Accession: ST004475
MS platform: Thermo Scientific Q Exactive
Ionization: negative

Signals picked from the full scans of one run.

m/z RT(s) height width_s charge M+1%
200.986 187 4.8e4 5 - -
235.082 187 4.5e4 7 - -
177.040 187 4.4e4 18 - -
209.012 187 4.1e4 7 - -
245.066 187 4.1e4 6 - -
259.082 187 4.1e4 5 - -
307.140 187 3.9e4 42 - -
167.046 187 3.1e4 4 - -
130.040 188 3.1e5 3 - -
113.025 188 1.1e5 57 - -
179.056 188 8.8e4 8 - -
80.965 188 6.5e4 6 - -
160.070 188 5.5e4 11 - -
81.953 188 4.9e4 8 - -
233.067 188 3.8e4 8 - -
155.035 188 3.3e4 83 - -
217.035 188 3.3e4 5 - -
187.061 188 3.2e5 9 1 10
122.976 188 2.9e5 9 - -
265.083 188 2.5e5 6 1 14
231.087 188 1.5e5 21 - -
213.077 188 7.6e4 47 - -
220.028 188 4.5e4 8 - -
319.140 188 4.5e4 15 - -
150.023 189 1.0e5 8 - -
210.008 189 6.8e4 6 - -
191.056 189 6.8e4 18 - -
116.007 189 6.3e4 11 - -
108.046 189 5.5e4 126 - -
137.987 189 3.5e4 6 - -
123.963 189 2.5e5 3 - -
207.051 189 2.5e5 8 - -
96.046 189 2.3e5 9 - -
157.051 189 1.9e5 20 - -
106.041 189 1.2e5 15 - -
106.981 189 9.8e4 11 - -
124.991 189 9.0e4 9 - -
86.025 189 6.7e4 18 - -
125.061 189 5.5e4 75 - -
371.020 189 5.1e4 6 - -
95.980 189 4.8e4 26 - -
349.038 189 3.6e4 5 - -
125.036 189 3.2e4 74 - -
164.000 189 3.1e4 12 - -
201.077 190 2.3e5 13 1 11
136.892 190 2.1e5 12 - -
158.009 190 2.0e5 8 - -
199.098 190 1.8e5 186 - -
246.005 190 9.2e4 7 - -
114.020 190 7.9e4 56 - -
275.114 190 5.7e4 37 - -
166.018 190 5.4e4 5 - -
257.103 190 4.9e4 19 - -
169.051 190 4.8e4 64 - -
194.997 190 3.8e4 5 - -
139.040 190 3.5e4 180 - -
163.076 190 3.4e4 98 - -
96.977 190 3.2e4 9 - -
175.061 191 2.8e5 15 - -
184.025 191 2.3e5 8 - -
82.030 191 1.4e5 76 - -
217.072 191 1.1e5 10 - -
147.030 191 7.5e4 35 - -
135.895 191 6.3e4 14 - -
100.040 191 5.0e4 25 - -
200.174 191 3.8e4 67 - -
245.139 191 3.1e4 31 - -
216.088 191 3.1e4 4 - -
99.045 191 1.5e5 36 - -
202.072 191 1.2e5 15 - -
138.971 191 1.2e5 12 - -
166.996 191 7.1e4 11 - -
76.970 191 6.3e4 18 - -
162.049 191 4.0e4 23 - -
228.088 191 3.6e4 7 - -
391.197 191 3.4e4 33 - -
268.050 191 3.3e4 5 - -
131.084 192 2.1e5 33 - -
87.045 192 1.7e5 70 - -
182.009 192 8.7e4 13 - -
460.330 192 3.5e4 40 - -
227.129 192 3.4e4 96 - -
72.009 192 3.2e4 70 - -
115.077 192 2.8e5 89 - -
94.030 192 1.2e5 14 - -
206.942 192 4.8e4 103 - -
158.127 192 3.8e4 80 - -
236.096 192 3.7e4 48 - -
292.011 192 3.5e4 8 - -
170.082 192 3.1e4 28 - -
173.045 193 2.0e5 33 - -
254.034 193 1.2e5 10 - -
233.155 193 8.9e4 158 - -
312.172 193 8.6e4 52 - -
197.082 193 3.9e4 13 - -
83.050 193 3.8e4 4 - -
170.081 193 3.2e4 63 - -
140.963 194 1.3e5 7 - -
83.001 194 5.9e4 4 - -
229.992 194 5.4e4 10 - -
271.228 194 4.7e4 74 - -
519.347 194 3.2e4 35 - -
361.187 194 3.4e4 45 - -
101.061 195 1.9e5 87 - -
118.023 195 5.2e4 17 - -
183.963 195 3.5e4 27 - -
242.078 195 6.0e4 18 - -
112.052 195 4.0e4 35 - -
78.919 195 3.2e4 69 - -
131.071 196 1.6e5 79 - -
348.087 196 1.1e5 21 - -
430.390 196 7.7e4 62 - -
180.034 196 6.1e4 26 - -
188.046 196 4.0e4 18 - -
379.197 196 3.5e4 39 - -
297.153 197 2.4e5 43 1 16
226.075 197 1.1e5 27 - -
227.202 197 1.0e5 89 - -
301.217 197 9.8e4 27 - -
281.249 197 8.8e4 101 - -
299.202 197 8.2e4 50 - -
194.906 197 5.4e4 37 - -
119.947 197 5.2e4 24 - -
213.094 197 5.1e4 33 - -
226.012 197 5.1e4 24 - -
213.186 197 4.8e4 85 - -
118.030 197 4.0e4 28 - -
253.217 197 3.7e4 150 - -
293.176 197 1.3e5 137 1 21
297.243 197 7.2e4 80 - -
196.011 197 4.5e4 33 - -
402.359 197 4.3e4 52 - -
351.166 197 3.2e4 26 - -
158.072 197 3.2e4 119 - -
375.202 197 3.1e4 27 - -
132.092 198 2.2e5 34 - -
126.056 198 1.9e5 177 - -
114.936 198 1.7e5 53 - -
339.200 198 6.4e4 38 - -
205.160 198 5.7e4 61 - -
269.249 198 3.7e4 73 - -
156.001 199 1.3e5 69 - -
115.921 199 3.2e4 46 - -
187.107 199 3.3e4 120 - -
255.197 199 3.2e4 124 - -
315.181 199 3.2e4 51 - -
129.075 199 3.1e4 30 - -
155.108 200 4.6e4 39 - -
157.006 200 3.8e4 58 - -
295.264 200 3.2e4 61 - -
142.998 201 5.7e4 9 - -
256.236 202 2.4e5 113 - -
131.139 202 4.1e4 23 - -
130.109 202 3.1e4 26 - -
199.170 202 2.4e5 90 - -
141.071 203 1.4e5 8 - -
172.958 203 9.7e4 39 - -
181.966 203 9.0e4 40 - -
156.998 203 8.7e4 73 - -
136.017 203 7.3e4 167 - -
181.135 204 7.0e4 150 - -
84.009 204 3.2e4 56 - -
83.050 205 3.2e4 9 - -
136.991 205 6.6e4 74 - -
405.213 205 3.0e4 42 - -
245.043 207 3.4e5 33 1 8
171.139 207 2.0e5 106 - -
130.038 207 8.4e4 5 - -
322.069 207 4.6e4 20 - -
151.061 207 4.3e4 100 - -
230.047 208 7.5e4 29 - -
156.005 208 6.2e4 70 - -
362.106 208 3.3e4 27 - -
79.957 208 1.9e5 2 - -
109.041 211 1.2e5 179 - -
140.994 211 3.7e4 62 - -
176.984 211 3.1e4 36 - -
277.084 211 3.1e4 29 - -
79.957 212 2.2e5 5 - -
161.936 212 4.9e4 64 - -
142.998 213 3.9e4 10 - -
211.134 213 5.2e4 97 - -
83.001 213 5.0e4 10 - -
120.987 213 3.4e4 12 - -
149.061 214 4.9e4 153 - -
185.155 215 6.2e4 79 - -
164.058 216 9.2e4 18 - -
241.217 216 4.9e4 72 - -
154.947 216 4.1e4 39 - -
123.045 216 3.9e4 98 - -
193.108 218 3.1e4 72 - -
124.052 219 1.5e5 14 - -
162.982 219 3.0e4 52 - -
143.108 220 2.9e5 102 - -
140.963 220 1.8e5 3 - -
129.092 220 1.7e5 77 - -
79.957 221 2.3e5 3 - -
130.135 222 3.0e5 4 - -
181.009 222 4.0e4 39 - -
182.921 222 3.2e4 16 - -
